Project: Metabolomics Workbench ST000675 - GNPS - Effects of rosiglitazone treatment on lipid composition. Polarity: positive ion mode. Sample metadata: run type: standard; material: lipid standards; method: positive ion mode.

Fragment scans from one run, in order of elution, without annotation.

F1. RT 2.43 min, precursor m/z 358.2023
very strong: 341.0951
strong: 256.9641
medium: 358.2033 313.1494
weak: 229.0406 205.0940 185.0912 167.0848 153.0726 98.9780

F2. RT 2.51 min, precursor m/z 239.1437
very strong: 163.0750 105.0339
strong: 197.0904 194.9238 180.9780 155.0436 152.9171 127.0508
medium: 176.8943 110.0244

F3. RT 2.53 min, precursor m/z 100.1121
very strong: 100.1144 83.0886 55.0581
medium: 59.0707 59.0552 58.0675 53.0404
weak: 59.0617

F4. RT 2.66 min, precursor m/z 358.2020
very strong: 341.0944
strong: 256.9668
medium: 229.0354
weak: 323.0786 297.9372 247.0492 229.0475 182.0660 166.0719 165.0678

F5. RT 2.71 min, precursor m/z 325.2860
very strong: 325.2854 208.1677
strong: 238.1522
medium: 308.2572 226.1895 220.9702 181.0632 180.1758 127.0853 88.1121

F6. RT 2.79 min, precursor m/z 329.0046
very strong: 252.9963 98.9866
strong: 176.9855 174.9934
medium: 251.0044 162.9268 155.8902 128.9481 99.0067 80.9721

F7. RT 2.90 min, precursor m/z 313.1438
very strong: 313.1483 205.0827 149.0228 91.0549
medium: 271.9334 187.0354 98.9768
weak: 239.0710 192.9464 65.0414

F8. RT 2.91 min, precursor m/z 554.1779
very strong: 371.1015 355.0702
strong: 554.1797 281.0517 266.9975 223.0634
medium: 537.1511 445.1223 297.0833 207.0306

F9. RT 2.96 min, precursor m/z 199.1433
very strong: 157.9732
strong: 199.1430 116.9508 98.9763 98.9623 57.9371
medium: 180.9793 157.0988 139.0057 138.9661

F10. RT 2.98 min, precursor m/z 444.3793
very strong: 444.3803
strong: 399.2495 279.9690 59.0632
medium: 315.1741 217.9652
weak: 427.3770 427.3245 175.9129 59.0687

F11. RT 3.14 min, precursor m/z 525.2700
very strong: 465.2521
strong: 465.2310 391.2207
medium: 213.0044
weak: 124.0879

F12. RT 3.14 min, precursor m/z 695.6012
very strong: 351.3070
strong: 695.5997
medium: 580.5341
weak: 350.3086

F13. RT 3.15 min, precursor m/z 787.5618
very strong: 787.5602 443.2676
strong: 727.5399 309.2096
medium: 653.5093 635.4972 401.2557 383.2486
weak: 695.5140 653.4860

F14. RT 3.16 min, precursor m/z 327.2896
very strong: 327.2896
medium: 250.9986 215.0213 174.9922 153.0741 98.9838
weak: 251.0486 233.0329 152.0585 57.0747

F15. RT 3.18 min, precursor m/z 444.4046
very strong: 310.2141
strong: 309.2113
medium: 399.2636 384.2470 328.2265 100.1141
weak: 444.3984 324.2261 311.2090 59.0637

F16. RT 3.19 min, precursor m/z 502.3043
very strong: 443.2719 443.2556 309.2132
strong: 502.3046 461.2413
medium: 466.2445 442.2064 383.2610 324.1931 310.2132

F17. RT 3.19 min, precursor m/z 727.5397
very strong: 727.5312 653.5095
strong: 667.5150 635.4982 401.2559 309.2113
medium: 443.2755 401.2265 383.2549 365.2375

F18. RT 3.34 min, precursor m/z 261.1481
very strong: 98.9780
strong: 159.9695 159.0337 158.9981 140.0041 99.9775
medium: 160.0368
weak: 139.0080

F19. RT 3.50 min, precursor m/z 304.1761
very strong: 113.0614
strong: 287.2218 287.1448 262.9741
medium: 286.9683 269.1000 244.0052 231.0732 183.9574 138.9693

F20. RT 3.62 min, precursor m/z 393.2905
very strong: 393.2936 151.0292 150.0272 149.0240
medium: 348.9654 332.9492 280.1624 272.9356 169.0345 128.9563

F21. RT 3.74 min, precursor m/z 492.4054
very strong: 475.2996 419.2388 363.1737 102.1294
strong: 307.1063 251.0484
medium: 399.0636 383.0329 369.0191 149.0231

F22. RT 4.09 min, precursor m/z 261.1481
very strong: 98.9767
strong: 159.0316 99.9804
medium: 261.1446 201.0622 160.0333 158.9943 141.0030 140.9619 140.0023

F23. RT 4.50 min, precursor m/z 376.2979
very strong: 376.2941 341.3025 256.9639
strong: 359.3180 335.1132 316.0040 98.9821
medium: 359.1711 313.9865 84.0828

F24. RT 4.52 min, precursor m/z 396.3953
very strong: 396.3925 59.0623
medium: 379.2404 338.2027 337.0940 295.2016 267.1452 187.9237
weak: 379.2679 351.2549

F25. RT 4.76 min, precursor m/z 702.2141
very strong: 702.2130 371.1023 355.0703
strong: 445.1211 429.0880 341.0178
medium: 667.1738 281.0500 266.9998 223.0635

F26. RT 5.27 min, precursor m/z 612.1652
very strong: 612.1631 355.0708 297.0816 281.0515
strong: 595.1373 223.0634
medium: 299.0571 266.9989 265.0183 207.0305

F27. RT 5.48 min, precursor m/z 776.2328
very strong: 776.2299
strong: 445.1216 371.1012 355.0706
medium: 741.1986 503.1097 429.0898 341.0171 281.0514 266.9988

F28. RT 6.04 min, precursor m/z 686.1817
very strong: 686.1847 371.1009 355.0714
strong: 281.0513
medium: 429.0938 297.0877 266.9991 223.0645 207.0312
weak: 373.0866

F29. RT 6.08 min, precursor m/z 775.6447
very strong: 717.5911
strong: 184.0732
medium: 775.6440
weak: 699.5814

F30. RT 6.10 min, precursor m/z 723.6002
very strong: 723.5986
strong: 664.5249
medium: 540.5317 534.5341
weak: 664.5781 510.5110

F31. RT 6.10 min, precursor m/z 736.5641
very strong: 736.5635
medium: 707.0297 534.5302 516.5075
weak: 696.4591 666.4671 645.0267 346.0180 294.2861 294.2756

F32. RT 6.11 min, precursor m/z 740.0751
very strong: 680.4973 556.5061
medium: 681.4987
weak: 740.0648 737.2068 557.5072 534.5285 516.5213 146.9822

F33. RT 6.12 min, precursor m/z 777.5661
very strong: 719.5975
strong: 718.5954 184.0733
medium: 777.5591 739.5676 185.0776
weak: 747.5652 747.5425 680.5016 680.4712

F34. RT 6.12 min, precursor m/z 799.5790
very strong: 739.5734
strong: 799.5766
medium: 680.5063 556.5078
weak: 747.5646 747.5524 740.5311 740.4869

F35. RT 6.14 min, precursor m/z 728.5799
very strong: 717.5942 680.4953
strong: 556.4958 184.0722
medium: 728.5719 516.5099
weak: 718.5845 534.5396

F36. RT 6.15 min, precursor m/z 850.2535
very strong: 850.2497
strong: 371.1019 355.0703
medium: 815.2114 503.1074 445.1196 429.0885 341.0172 281.0513
weak: 266.9994

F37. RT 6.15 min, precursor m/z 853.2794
very strong: 818.2140 373.0992 372.0977 371.1018 357.0708 356.0718 355.0711
strong: 447.1185 374.0981 358.0693

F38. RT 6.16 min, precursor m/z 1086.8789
very strong: 1086.8851 740.5815 717.5889
strong: 739.5991 184.0725
weak: 104.1081

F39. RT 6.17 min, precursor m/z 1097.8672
very strong: 739.5665
medium: 1097.8668 680.5024
weak: 556.5077

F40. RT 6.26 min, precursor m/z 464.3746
very strong: 464.3763
strong: 447.0897 431.0879 429.1092 343.0114 341.0204 74.0984
medium: 447.1216 429.0838 343.0286

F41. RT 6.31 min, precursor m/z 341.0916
very strong: 229.0384 152.0623
strong: 228.1024
medium: 265.0757

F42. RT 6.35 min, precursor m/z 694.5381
very strong: 579.5322
medium: 694.5349
weak: 407.2561 253.2498

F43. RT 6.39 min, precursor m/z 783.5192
very strong: 783.5262 579.5350
medium: 766.5660 715.4454 581.5369 543.1934 445.2143
weak: 715.4726 630.2180 543.1724

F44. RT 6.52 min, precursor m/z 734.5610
very strong: 699.4151 627.2849 356.9746 184.0738
strong: 609.2736 609.2443 580.5490 384.9973 328.9621 327.0715

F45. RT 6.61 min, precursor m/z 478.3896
very strong: 88.1127
medium: 89.0605
weak: 281.0472

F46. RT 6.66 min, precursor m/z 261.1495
very strong: 98.9752
strong: 201.0684 158.9964 140.0006 99.9785
medium: 201.0274 160.0364 159.9996 159.0303 141.0046

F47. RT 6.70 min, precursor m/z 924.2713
very strong: 924.2720
strong: 429.0898 371.1007 355.0691
medium: 889.2328 445.1203 341.0183 281.0504
weak: 503.1075 266.9979

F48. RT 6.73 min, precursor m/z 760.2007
very strong: 760.2009 355.0698
strong: 371.1015
medium: 445.1219 429.0844 281.0512 266.9945
weak: 341.0247 297.0820 223.0588

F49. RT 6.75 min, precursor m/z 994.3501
very strong: 994.3528
strong: 88.1135
medium: 959.2793 821.0955 821.0470

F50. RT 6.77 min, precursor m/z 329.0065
very strong: 329.0089 174.9899 98.9859
strong: 252.9991 252.9837 250.9990
medium: 176.9886
weak: 80.9794 80.9712

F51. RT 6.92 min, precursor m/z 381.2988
very strong: 381.2979
strong: 260.9526
medium: 214.9919 172.9426
weak: 320.9230

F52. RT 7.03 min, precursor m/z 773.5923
very strong: 762.6019
medium: 773.5935 763.6041 725.5045 601.5164 184.0727
weak: 579.5446 579.5191 492.3467 146.9808

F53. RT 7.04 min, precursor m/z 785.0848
very strong: 725.5089 601.5172
strong: 785.0836 579.5336
medium: 726.5145 602.5232 455.2572 146.9816
weak: 580.5394

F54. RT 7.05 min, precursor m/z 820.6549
very strong: 762.6032
medium: 820.6558 184.0728

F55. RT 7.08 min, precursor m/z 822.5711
very strong: 764.6080
strong: 763.6234 184.0724
medium: 784.5906 764.6433 764.5695 579.5391 185.0792
weak: 822.5670

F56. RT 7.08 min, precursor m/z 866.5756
very strong: 784.5840
medium: 725.5153 601.5163
weak: 725.4861 601.4824

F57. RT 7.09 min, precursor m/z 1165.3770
very strong: 1165.3837 784.5825
strong: 725.5161 611.5891
medium: 785.6047 613.6026 612.6051 612.5788 554.5479 534.5283

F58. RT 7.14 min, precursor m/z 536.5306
very strong: 536.5323
strong: 266.2779 265.2705
medium: 518.5193 264.2695
weak: 283.2828 282.2815 281.0557 253.2780 252.2644

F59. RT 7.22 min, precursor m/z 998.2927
very strong: 998.2905
strong: 371.1020 355.0704
medium: 963.2532 503.1071 445.1210 429.0894 341.0183 281.0511
weak: 519.1405

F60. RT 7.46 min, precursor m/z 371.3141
very strong: 59.0634
medium: 354.1625 312.0662 267.0162 250.9256 129.0547
weak: 268.2630 241.1775 111.0453 102.1289
